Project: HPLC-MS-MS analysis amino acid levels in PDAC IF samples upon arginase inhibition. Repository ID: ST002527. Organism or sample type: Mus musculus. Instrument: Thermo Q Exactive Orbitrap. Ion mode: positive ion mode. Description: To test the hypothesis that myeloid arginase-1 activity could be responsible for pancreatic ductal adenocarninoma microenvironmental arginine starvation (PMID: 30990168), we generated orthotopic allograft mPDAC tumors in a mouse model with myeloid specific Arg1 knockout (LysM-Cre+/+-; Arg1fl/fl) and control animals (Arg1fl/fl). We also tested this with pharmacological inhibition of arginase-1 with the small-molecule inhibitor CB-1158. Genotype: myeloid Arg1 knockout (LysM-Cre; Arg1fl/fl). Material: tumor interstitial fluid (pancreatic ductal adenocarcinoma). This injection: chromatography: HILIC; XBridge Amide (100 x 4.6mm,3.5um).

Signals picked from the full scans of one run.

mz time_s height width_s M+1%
350.9718 600 1.9e5 20 -
202.9594 600 1.9e5 18 -
271.0661 600 1.5e5 21 -
105.4952 600 1.4e5 25 -
268.9659 600 9.6e4 7 -
146.0247 603 2.0e5 21 -
268.8423 603 1.8e5 10 -
124.9373 603 1.6e5 44 -
294.9631 603 1.3e5 32 -
186.9033 604 2.1e5 13 -
167.0582 604 8.0e4 13 -
64.0343 604 7.8e4 11 -
286.9298 604 7.4e4 8 -
64.0140 606 3.4e5 11 -
82.9448 606 2.7e5 62 -
186.9121 606 1.8e5 36 -
144.9841 606 1.5e5 13 -
105.0110 606 7.2e4 15 -
267.9929 607 5.3e5 38 -
104.9552 607 3.2e5 7 -
268.8432 607 1.7e5 16 -
187.0635 607 1.2e5 21 -
63.9981 607 1.1e5 6 -
105.0048 609 2.9e5 28 -
105.0310 609 2.0e5 15 -
269.1571 609 1.3e5 17 -
472.9960 609 1.2e5 34 -
366.9506 609 1.1e5 17 -
64.0218 609 1.1e5 29 -
120.9616 609 1.1e5 25 -
300.0122 609 9.5e4 17 -
202.0061 609 8.9e4 17 -
396.9850 609 8.0e4 20 -
64.0137 610 2.9e5 13 -
187.0080 611 3.3e5 22 -
80.9478 613 8.0e5 64 -
485.9857 613 1.0e5 10 -
212.9719 613 7.9e4 14 -
123.9713 613 6.4e4 23 -
195.1225 613 4.4e4 10 -
